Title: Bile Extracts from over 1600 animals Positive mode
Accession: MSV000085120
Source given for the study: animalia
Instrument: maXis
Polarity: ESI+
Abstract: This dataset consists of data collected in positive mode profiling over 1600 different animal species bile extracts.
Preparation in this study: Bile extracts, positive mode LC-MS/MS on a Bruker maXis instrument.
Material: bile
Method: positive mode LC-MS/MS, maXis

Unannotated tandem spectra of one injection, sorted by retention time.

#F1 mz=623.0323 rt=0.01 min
393.9712 263;
413.9773 140;
415.9732 134;
455.9854 222;
475.9930 269;
477.9889 425;
540.0059 1000;
541.0089 137;
558.0168 342;
623.0309 991

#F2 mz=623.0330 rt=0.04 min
331.9529 134;
393.9688 209;
413.9763 143;
455.9872 220;
475.9933 193;
477.9883 379;
540.0058 1000;
541.0105 123;
558.0184 306;
623.0327 861

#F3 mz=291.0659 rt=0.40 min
128.1027 65;
144.1016 129;
159.0279 1000;
160.0288 69;
174.0397 278;
210.1142 64;
212.1274 194;
230.1381 434;
258.1339 220;
276.1443 93

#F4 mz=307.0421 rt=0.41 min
142.0836 54;
144.1046 53;
174.0385 1000;
175.0405 52;
184.0699 68;
203.0556 128;
225.1255 160;
244.1199 106;
245.0994 57;
272.1208 55

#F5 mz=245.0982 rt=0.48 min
95.0233 85;
110.0250 127;
112.0512 1000;
113.0323 73;
113.0570 81;
118.0831 101;
127.0495 136;
181.0975 75;
200.1299 58;
245.1005 60

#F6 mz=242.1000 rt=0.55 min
109.0416 212;
110.0230 123;
110.9986 56;
112.0511 492;
112.0870 103;
120.0834 76;
126.0647 477;
127.0506 1000;
128.0500 132;
153.0950 56

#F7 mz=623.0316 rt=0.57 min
331.9543 145;
393.9695 233;
413.9733 126;
415.9691 157;
455.9860 198;
475.9948 217;
477.9901 378;
540.0040 1000;
558.0173 361;
623.0326 899

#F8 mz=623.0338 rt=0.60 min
393.9713 190;
413.9776 131;
415.9720 144;
455.9868 128;
475.9893 213;
477.9892 319;
540.0094 1000;
541.0093 111;
558.0197 255;
623.0314 817

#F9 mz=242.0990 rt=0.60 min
109.0386 56;
110.0231 174;
112.0291 60;
112.0510 302;
126.0662 143;
127.0508 1000;
128.0585 78;
139.0467 63;
165.1073 51;
182.0922 52

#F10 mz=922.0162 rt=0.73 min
175.0094 43;
225.1117 39;
229.0966 43;
280.1030 39;
291.0815 46;
478.1207 42;
922.0192 1000

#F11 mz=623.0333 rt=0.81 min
331.9514 128;
393.9711 238;
413.9769 168;
415.9729 192;
455.9877 207;
475.9946 269;
477.9865 442;
540.0053 1000;
558.0137 331;
623.0295 867

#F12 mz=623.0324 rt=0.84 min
331.9546 147;
393.9678 254;
413.9767 142;
415.9727 144;
455.9872 202;
475.9922 217;
477.9897 443;
540.0062 1000;
558.0145 345;
623.0333 941

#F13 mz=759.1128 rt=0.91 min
121.0645 300;
138.0878 85;
140.0487 49;
140.0799 256;
280.0975 53;
332.0619 50;
351.0489 51;
477.9663 53;
622.0275 1000;
623.0378 165

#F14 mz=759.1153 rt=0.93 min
121.0647 560;
122.0660 62;
136.0692 46;
138.0956 97;
140.0789 165;
540.0040 36;
621.9092 64;
622.0256 1000;
622.9006 37;
623.0328 181

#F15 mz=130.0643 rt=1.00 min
103.0270 59;
103.0535 297;
130.0664 1000

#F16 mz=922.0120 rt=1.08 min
147.1137 19;
295.1576 29;
309.1397 19;
331.1056 23;
342.9146 20;
471.2119 19;
567.1769 17;
677.9660 42;
789.9725 32;
922.0127 1000

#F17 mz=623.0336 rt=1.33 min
331.9540 118;
393.9708 246;
413.9783 139;
415.9725 140;
455.9873 209;
475.9916 239;
477.9886 385;
540.0082 1000;
558.0175 361;
623.0318 905

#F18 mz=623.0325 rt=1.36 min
331.9535 131;
393.9704 259;
413.9774 151;
415.9729 144;
455.9886 236;
475.9959 260;
477.9897 455;
540.0068 1000;
558.0175 360;
623.0318 835

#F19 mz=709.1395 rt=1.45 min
225.1287 51;
307.3175 39;
309.1472 38;
309.1715 34;
393.9777 36;
477.9777 40;
540.0130 91;
621.9186 111;
622.0338 1000;
623.0280 124

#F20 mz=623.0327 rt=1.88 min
393.9686 236;
413.9771 141;
415.9722 154;
455.9881 225;
475.9943 251;
477.9885 400;
540.0048 1000;
541.0109 157;
558.0158 336;
623.0318 917

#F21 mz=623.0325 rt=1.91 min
393.9702 240;
413.9765 148;
415.9704 155;
455.9879 227;
475.9925 262;
477.9894 379;
540.0070 1000;
541.0082 118;
558.0182 351;
623.0314 902

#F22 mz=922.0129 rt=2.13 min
238.0751 20;
299.0718 17;
301.8830 15;
310.1802 15;
325.1635 15;
425.0952 15;
677.9780 31;
789.9336 45;
812.3259 18;
922.0114 1000

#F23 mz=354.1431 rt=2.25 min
99.0433 32;
133.9870 32;
142.0881 34;
178.0712 1000;
179.0722 111;
206.0667 56;
220.1053 37;
238.0901 267

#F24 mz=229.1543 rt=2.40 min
114.0544 273;
142.0475 405;
144.1099 245;
171.9985 503;
182.0835 290;
183.0201 191;
192.9799 1000;
193.9809 422;
210.9891 581;
227.0798 235

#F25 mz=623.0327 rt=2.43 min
393.9695 237;
413.9731 151;
415.9731 152;
455.9872 233;
475.9940 234;
477.9901 432;
540.0059 1000;
541.0106 152;
558.0156 314;
623.0320 834

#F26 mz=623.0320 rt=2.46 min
393.9701 226;
413.9772 151;
415.9730 167;
455.9880 220;
475.9952 252;
477.9900 415;
540.0060 1000;
541.0084 120;
558.0175 344;
623.0311 930

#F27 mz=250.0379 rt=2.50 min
138.0279 69;
192.9809 217;
210.9912 114;
229.0026 770;
229.9996 202;
230.9988 111;
246.9292 93;
247.0123 1000;
247.9837 71;
248.0167 109

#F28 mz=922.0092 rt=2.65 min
301.0219 29;
301.0704 199;
302.0727 39;
345.1100 20;
370.0604 22;
443.1396 19;
490.1502 19;
790.0004 20;
922.0128 1000

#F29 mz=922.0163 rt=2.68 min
282.1110 23;
301.0748 207;
302.0775 31;
303.0618 37;
309.1022 23;
380.1077 24;
426.1414 21;
542.1559 20;
789.9283 20;
922.0156 1000

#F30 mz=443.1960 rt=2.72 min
107.0827 112;
121.0996 104;
149.0959 1000;
168.0648 356;
213.0856 173;
214.0714 267;
215.0711 118;
259.0921 183;
267.1593 156;
269.1737 198

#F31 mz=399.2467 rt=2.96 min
119.0827 78;
178.0703 284;
199.0655 78;
206.1030 1000;
207.1062 242;
221.0889 78;
223.0966 395;
224.0571 106;
224.0826 217;
266.1217 527

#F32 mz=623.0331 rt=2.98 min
331.9500 154;
393.9699 224;
413.9747 176;
415.9734 137;
455.9871 204;
475.9907 227;
477.9897 475;
540.0073 1000;
558.0157 378;
623.0315 944

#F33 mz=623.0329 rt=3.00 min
331.9539 129;
393.9668 228;
413.9761 156;
415.9741 132;
455.9870 240;
475.9930 260;
477.9886 411;
540.0048 1000;
558.0158 343;
623.0312 892

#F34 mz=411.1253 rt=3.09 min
104.1063 31;
184.0723 201;
206.0594 53;
235.0965 1000;
236.1001 116

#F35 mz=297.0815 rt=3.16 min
225.0422 270;
227.0261 75;
265.0225 152;
266.9983 454;
267.9976 113;
268.9942 45;
281.0486 158;
283.0299 1000;
284.0300 226;
285.0179 117

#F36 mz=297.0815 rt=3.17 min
225.0420 330;
227.0202 105;
265.0225 219;
266.9960 373;
267.9884 132;
281.0507 229;
282.9835 90;
283.0317 1000;
284.0347 266;
285.0264 143

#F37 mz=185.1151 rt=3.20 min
133.0120 147;
134.0199 91;
149.0456 177;
151.0238 273;
167.0547 505;
168.0578 100;
169.0319 1000;
170.0185 68;
170.0369 123;
171.0397 99

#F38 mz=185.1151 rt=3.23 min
106.0413 50;
109.0659 83;
133.0136 132;
149.0418 139;
151.0223 187;
167.0555 488;
169.0330 1000;
170.0140 54;
170.0454 116;
171.0254 123

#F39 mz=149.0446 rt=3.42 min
114.9963 390;
131.0619 326;
133.0138 1000;
134.0135 593

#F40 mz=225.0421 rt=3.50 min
125.0141 15;
169.0367 25;
191.0011 70;
191.9996 18;
192.9830 20;
207.0328 76;
209.0114 84;
210.0104 17;
210.9991 20;
225.0422 1000

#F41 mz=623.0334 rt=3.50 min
393.9703 238;
413.9741 147;
415.9726 159;
455.9859 190;
475.9920 240;
477.9885 413;
540.0059 971;
541.0148 109;
558.0156 328;
623.0331 1000

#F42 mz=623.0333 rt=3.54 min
331.9550 110;
393.9698 231;
413.9734 134;
415.9736 150;
455.9866 218;
475.9948 236;
477.9885 345;
540.0060 971;
558.0195 353;
623.0319 1000

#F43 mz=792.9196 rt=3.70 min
337.2500 187;
462.2650 1000;
463.2682 320;
464.2680 88;
480.2753 356;
481.2797 110;
498.2871 175;
499.2906 49;
500.2125 118;
554.2459 64

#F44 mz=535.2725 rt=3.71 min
208.0642 80;
319.2406 86;
337.2521 312;
338.2538 85;
462.2653 1000;
463.2677 294;
464.2653 90;
500.2120 348;
501.2185 125;
518.2221 187

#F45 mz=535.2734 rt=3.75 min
208.0606 74;
319.2382 123;
337.2496 293;
338.2528 78;
462.2645 1000;
463.2722 344;
464.2612 91;
480.2762 145;
500.2137 164;
518.2252 102

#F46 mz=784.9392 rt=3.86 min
337.2530 155;
462.2662 1000;
463.2686 246;
480.2762 316;
481.2794 106;
498.2872 193;
502.2588 105;
520.2770 157;
538.2808 891;
539.2857 268

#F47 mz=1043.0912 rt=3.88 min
462.2640 938;
463.2669 241;
480.2762 838;
498.2863 1000;
499.2946 269;
516.2980 593;
538.2800 834;
539.2846 285;
1031.5946 606;
1032.5929 361

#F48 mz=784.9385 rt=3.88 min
337.2496 157;
462.2668 1000;
463.2702 307;
464.2664 122;
480.2740 448;
498.2828 208;
502.2603 123;
520.2679 240;
538.2799 955;
539.2820 317

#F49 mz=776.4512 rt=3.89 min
337.2512 160;
338.2549 45;
462.2656 1000;
463.2686 306;
464.2673 92;
480.2758 428;
481.2791 128;
498.2866 272;
499.2895 86;
516.2971 106

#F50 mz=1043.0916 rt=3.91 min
462.2664 941;
463.2702 270;
480.2754 806;
481.2817 275;
498.2873 1000;
499.2871 260;
516.2967 576;
538.2803 687;
1031.5970 673;
1032.5996 417

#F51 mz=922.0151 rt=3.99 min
337.2530 68;
338.2546 30;
462.1973 27;
462.2672 218;
463.2679 32;
480.2348 31;
480.2621 29;
498.2841 29;
789.9646 23;
922.0159 1000

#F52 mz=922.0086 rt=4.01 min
319.2335 28;
337.2472 55;
338.2546 24;
462.2596 98;
463.2668 50;
480.2848 53;
498.2905 27;
565.9543 25;
789.9924 33;
922.0159 1000

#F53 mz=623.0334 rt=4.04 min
393.9707 200;
413.9753 153;
415.9714 137;
455.9870 216;
475.9941 222;
477.9896 394;
540.0061 1000;
541.0065 116;
558.0172 349;
623.0312 921

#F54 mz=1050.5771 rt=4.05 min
462.2669 1000;
463.2716 262;
480.2764 936;
481.2785 229;
498.2892 878;
499.2873 297;
516.2950 671;
517.3004 311;
538.2844 583;
1031.5941 402

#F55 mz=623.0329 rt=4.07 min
393.9704 243;
413.9747 160;
415.9715 137;
455.9865 216;
475.9932 250;
477.9900 422;
540.0054 1000;
541.0069 140;
558.0162 346;
623.0317 975

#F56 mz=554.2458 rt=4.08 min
184.0752 57;
377.2526 22;
500.1936 22;
518.2314 39;
519.2253 21;
536.1660 23;
536.2348 108;
537.2238 33;
537.2531 30;
554.2469 1000

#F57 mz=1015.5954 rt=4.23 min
337.2507 144;
462.2654 1000;
463.2690 301;
464.2796 609;
465.2837 159;
480.2756 540;
481.2793 157;
482.2881 133;
498.2870 299;
516.2981 126

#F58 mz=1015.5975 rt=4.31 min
337.2504 101;
462.2660 688;
463.2712 208;
464.2802 1000;
465.2850 281;
480.2752 304;
482.2909 211;
498.2864 181;
500.3017 227;
522.2832 108

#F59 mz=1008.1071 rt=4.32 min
464.2818 1000;
465.2837 318;
466.2844 194;
482.2922 516;
483.2975 162;
500.3024 902;
501.3072 299;
502.3041 131;
522.2850 369;
999.6049 218

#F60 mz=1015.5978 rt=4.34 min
337.2512 97;
462.2651 632;
463.2688 219;
464.2798 1000;
465.2833 303;
480.2762 270;
482.2902 214;
498.2856 163;
500.3020 221;
522.2863 128

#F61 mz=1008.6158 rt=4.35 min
464.2825 979;
465.2840 328;
482.2928 482;
483.2955 156;
500.3026 1000;
501.3073 304;
502.3052 129;
522.2860 447;
523.2882 152;
999.6030 186

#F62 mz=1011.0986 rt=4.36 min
462.2666 203;
464.2811 1000;
465.2843 283;
480.2769 187;
482.2919 544;
498.2875 180;
500.3021 934;
501.3055 267;
522.2841 424;
999.6059 156

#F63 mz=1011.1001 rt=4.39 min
462.2667 227;
464.2807 1000;
465.2846 299;
480.2759 170;
482.2920 470;
498.2876 150;
500.3030 809;
501.3063 222;
522.2853 456;
999.6033 150

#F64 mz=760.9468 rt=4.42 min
397.2733 87;
464.2809 1000;
465.2859 300;
466.2795 108;
482.2910 171;
500.3020 161;
504.2746 239;
505.2802 121;
522.2849 805;
523.2881 222

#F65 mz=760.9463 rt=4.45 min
397.2716 91;
464.2806 1000;
465.2831 291;
466.2827 94;
482.2885 181;
500.3058 141;
504.2756 237;
522.2837 768;
523.2892 263;
524.2856 83

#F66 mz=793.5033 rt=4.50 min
191.1424 103;
208.1693 112;
276.1902 39;
294.2051 1000;
295.2068 192

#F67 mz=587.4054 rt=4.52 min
121.0658 260;
135.0798 64;
149.0964 112;
191.1423 350;
192.1458 40;
208.1697 228;
209.1743 49;
276.1960 113;
294.2053 1000;
295.2086 170

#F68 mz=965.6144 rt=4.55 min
337.2503 187;
412.2823 1000;
413.2860 283;
430.2925 674;
431.2968 191;
448.3032 253;
464.2807 768;
465.2850 231;
466.3124 289;
482.2910 141

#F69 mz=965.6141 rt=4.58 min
337.2518 236;
412.2822 1000;
413.2865 299;
430.2932 636;
431.2979 186;
448.3026 203;
464.2804 832;
465.2844 220;
466.3102 206;
482.2919 138

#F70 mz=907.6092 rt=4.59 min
337.2502 114;
354.2754 449;
355.2799 125;
372.2876 321;
390.2993 91;
408.3093 172;
464.2811 1000;
465.2835 291;
482.2896 161;
500.3027 131

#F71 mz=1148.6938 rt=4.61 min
464.2814 1000;
465.2837 287;
466.2829 79;
482.2914 230;
483.2964 59;
500.3029 197;
501.3045 57

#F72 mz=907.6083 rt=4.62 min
339.2741 66;
354.2777 198;
355.2807 97;
372.2895 120;
390.2939 50;
464.2821 1000;
465.2881 225;
466.2864 112;
482.2957 97;
500.2998 76

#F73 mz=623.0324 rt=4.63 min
331.9530 122;
393.9692 207;
413.9764 167;
415.9724 140;
455.9863 199;
475.9931 233;
477.9888 393;
540.0063 1000;
558.0178 357;
623.0325 868

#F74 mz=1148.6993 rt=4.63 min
464.2824 1000;
465.2849 302;
466.2754 86;
482.2950 197;
483.2881 52;
500.3056 184;
501.3030 53

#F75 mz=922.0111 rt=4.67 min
184.0767 48;
321.2509 71;
339.2650 52;
464.2806 1000;
465.2895 270;
466.2992 57;
482.2915 70;
483.2950 59;
500.3105 82;
922.0194 725

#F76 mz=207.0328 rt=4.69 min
169.0034 85;
169.0329 602;
170.0354 76;
171.0131 310;
191.0004 1000;
192.0052 148;
192.9885 226;
196.9728 134;
198.9706 78;
207.0317 389

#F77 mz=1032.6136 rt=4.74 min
462.2650 96;
464.2811 1000;
465.2862 315;
466.2815 78;
482.2929 253;
483.2974 80;
500.3041 298;
501.3056 64;
522.2873 96;
965.5250 49

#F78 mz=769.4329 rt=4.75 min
339.2596 63;
464.2828 1000;
465.2862 304;
466.2786 110;
482.2941 120;
500.3058 91;
504.2739 90;
522.2846 162;
523.2921 62;
544.2600 60

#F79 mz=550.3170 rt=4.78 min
104.1049 155;
124.9990 49;
184.0730 1000;
185.0750 134;
381.3157 108;
382.3187 60;
399.3281 163;
400.3276 46;
417.3286 59;
550.3200 90

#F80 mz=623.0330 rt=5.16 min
331.9541 135;
393.9699 224;
415.9724 158;
455.9876 222;
475.9958 267;
477.9872 386;
540.0057 1000;
541.0074 139;
558.0140 287;
623.0319 981

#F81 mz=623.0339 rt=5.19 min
331.9521 135;
393.9705 197;
415.9697 155;
455.9855 176;
475.9930 240;
477.9893 466;
540.0053 994;
541.0081 138;
558.0165 318;
623.0333 1000

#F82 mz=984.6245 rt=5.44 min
104.1076 113;
184.0740 337;
450.3008 49;
463.2862 38;
468.3064 1000;
469.3103 225;
470.3108 35;
518.3294 35

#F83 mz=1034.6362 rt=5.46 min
184.0733 1000;
401.3393 195;
462.2657 165;
463.2859 914;
464.2901 380;
465.2887 106;
481.2978 868;
482.2989 302;
518.3224 616;
519.3291 219

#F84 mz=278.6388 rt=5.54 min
104.1082 167;
124.9996 143;
149.0133 100;
184.0737 1000;
190.9614 138;
198.9691 94;
216.9781 253;
228.9725 153;
240.0987 201;
258.0391 99

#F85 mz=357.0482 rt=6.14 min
183.1168 68;
184.0728 148;
268.9666 102;
285.9636 66;
324.9803 89;
340.9968 64;
341.0196 109;
342.9961 1000;
343.9953 184;
344.9926 91

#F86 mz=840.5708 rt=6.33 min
146.9816 424;
184.0733 252;
341.3054 213;
342.3015 51;
485.2587 53;
487.2760 733;
488.2801 167;
544.3423 70;
546.3514 1000;
547.3527 292

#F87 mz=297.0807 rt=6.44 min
225.0427 351;
248.9851 71;
265.0202 168;
267.0007 538;
268.0007 102;
268.9888 108;
281.0511 199;
283.0284 1000;
284.0282 258;
285.0305 146

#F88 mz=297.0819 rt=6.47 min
183.1346 126;
207.0338 81;
225.0403 284;
226.0460 88;
265.0236 154;
266.9940 509;
281.0500 144;
283.0302 1000;
284.0283 273;
285.0217 207

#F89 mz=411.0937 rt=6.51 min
126.0629 113;
133.1022 98;
184.0756 1000;
225.0592 150;
321.2914 127;
333.2851 319;
375.3045 98;
376.3334 89;
409.2718 119;
411.0929 259

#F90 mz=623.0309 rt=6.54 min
184.0738 376;
393.9717 209;
413.9798 133;
415.9732 126;
455.9840 159;
475.9961 177;
477.9888 334;
540.0054 1000;
558.0192 279;
623.0336 772

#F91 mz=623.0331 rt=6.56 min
184.0728 274;
393.9670 164;
413.9764 145;
455.9844 179;
475.9933 215;
477.9895 362;
540.0057 826;
541.0090 145;
558.0142 407;
623.0322 1000

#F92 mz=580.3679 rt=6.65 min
126.0513 67;
137.0586 87;
144.0659 165;
184.0733 177;
388.2271 79;
388.3046 1000;
389.3080 317;
416.3025 59;
448.3276 829;
449.3286 226

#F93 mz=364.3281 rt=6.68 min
126.0667 100;
139.0750 114;
140.0808 32;
238.0861 22;
294.2951 31;
294.3176 31;
336.3183 34;
337.3402 21;
362.2932 20;
364.3252 1000

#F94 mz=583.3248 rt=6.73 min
95.0818 105;
98.9847 224;
109.1022 112;
155.0098 1000;
167.0557 119;
184.0710 304;
267.2566 98;
341.3064 426;
342.3184 104;
470.3070 132

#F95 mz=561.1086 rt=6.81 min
104.1059 88;
109.1056 76;
184.0734 382;
299.0598 76;
388.3023 64;
501.2884 121;
502.3063 100;
504.3232 58;
559.3540 164;
561.1072 1000

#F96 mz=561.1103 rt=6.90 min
104.1015 38;
170.1169 36;
184.0721 284;
225.0336 38;
225.0621 39;
227.0455 38;
367.3377 37;
448.3218 39;
559.3721 55;
561.1091 1000

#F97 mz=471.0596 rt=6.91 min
107.0878 97;
149.1333 93;
171.1101 84;
184.0736 1000;
185.0724 151;
201.1660 159;
203.1437 104;
344.9745 81;
469.3320 170;
471.0641 276

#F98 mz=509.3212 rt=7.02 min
104.1050 128;
124.9982 32;
175.1509 35;
184.0738 1000;
199.0213 48;
331.2172 34;
506.3609 31;
507.3127 34;
507.3457 40;
509.3239 513

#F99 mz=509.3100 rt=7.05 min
104.1084 164;
124.9977 46;
184.0733 1000;
185.0708 48;
199.0225 328;
333.2825 126;
369.3307 41;
415.0397 66;
418.9904 45;
507.3398 91

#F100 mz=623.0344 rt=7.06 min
331.9536 95;
393.9688 250;
413.9720 173;
415.9748 192;
455.9867 213;
475.9903 214;
477.9862 384;
540.0074 1000;
558.0158 355;
623.0341 940

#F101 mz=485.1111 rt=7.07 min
184.0725 154;
223.0624 29;
225.0469 49;
227.0375 49;
299.0596 31;
300.0641 27;
301.0577 37;
302.0593 40;
483.3497 20;
485.1101 1000

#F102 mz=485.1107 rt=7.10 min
184.0741 53;
223.0639 32;
225.0459 57;
226.0427 31;
227.0392 45;
299.0586 29;
300.0617 28;
301.0550 54;
302.0604 22;
485.1107 1000

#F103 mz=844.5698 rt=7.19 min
146.9837 32;
184.0722 402;
661.4999 1000;
662.5037 414;
663.5061 98;
785.4932 731;
786.4982 393;
787.5029 88;
844.5701 506

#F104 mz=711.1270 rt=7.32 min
184.0735 281;
185.0718 30;
361.0284 18;
375.2211 20;
433.1526 29;
529.3826 26;
531.3945 28;
655.3911 22;
693.1179 15;
711.1262 1000

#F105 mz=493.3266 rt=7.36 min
104.1066 32;
184.0724 342;
258.0956 11;
493.3272 1000

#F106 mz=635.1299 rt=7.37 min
184.0732 56;
223.0597 15;
225.0385 27;
227.0447 16;
287.0095 18;
299.0563 22;
301.0590 27;
357.0709 33;
633.1624 90;
635.1292 1000

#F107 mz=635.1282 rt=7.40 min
184.0735 85;
227.0332 25;
299.0601 24;
301.0554 23;
355.0699 19;
356.0734 16;
357.0624 19;
633.1556 36;
633.4208 17;
635.1268 1000

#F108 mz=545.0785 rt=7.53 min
104.1063 401;
146.9803 480;
184.0717 153;
339.2802 84;
341.3028 210;
483.2511 161;
485.2616 432;
487.2768 688;
488.2751 168;
545.0773 1000

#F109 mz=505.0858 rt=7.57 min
149.0441 139;
167.0566 515;
184.0718 115;
400.9844 198;
402.9663 185;
418.9340 149;
418.9918 1000;
419.9921 340;
420.9913 147;
463.3120 93

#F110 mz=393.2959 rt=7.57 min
161.1342 30;
184.0741 129;
187.1476 44;
205.1255 28;
209.1077 28;
223.0980 23;
347.1810 26;
351.2530 73;
391.2868 63;
393.2966 1000

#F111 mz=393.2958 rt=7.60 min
131.0890 16;
181.1000 17;
183.9963 16;
184.0728 76;
223.0663 17;
237.1472 26;
351.2456 118;
352.2546 17;
391.2899 40;
393.2961 1000

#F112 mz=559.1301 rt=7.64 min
223.0612 11;
225.0529 14;
227.0359 12;
287.0044 10;
300.0636 10;
301.0589 10;
356.0720 9;
357.0643 20;
358.0649 11;
559.1284 1000

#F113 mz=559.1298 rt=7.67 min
223.0623 11;
225.0476 17;
226.0452 9;
227.0386 10;
287.0070 11;
299.0640 10;
300.0618 8;
301.0582 14;
357.0665 15;
559.1292 1000

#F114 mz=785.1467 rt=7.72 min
184.0728 1000;
185.0748 32;
785.1455 351

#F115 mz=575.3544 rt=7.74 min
137.1365 66;
181.0120 89;
184.0740 152;
199.0211 1000;
217.0337 62;
284.2922 47;
354.1640 46;
521.2226 47;
573.3433 51;
573.3823 78

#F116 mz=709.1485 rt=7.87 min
184.0727 102;
185.0755 14;
223.0624 15;
225.0458 16;
299.0598 18;
301.0602 11;
356.0627 11;
357.0654 20;
707.1790 57;
709.1472 1000

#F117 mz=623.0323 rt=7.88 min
331.9541 151;
393.9648 225;
413.9772 195;
455.9820 271;
475.9918 252;
477.9891 350;
540.0052 1000;
558.0145 223;
620.1016 125;
623.0308 934

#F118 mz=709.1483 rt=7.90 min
184.0717 131;
223.0618 12;
285.9994 12;
299.0593 26;
300.0581 15;
356.0650 13;
357.0641 33;
707.0641 19;
707.1861 204;
709.1506 1000
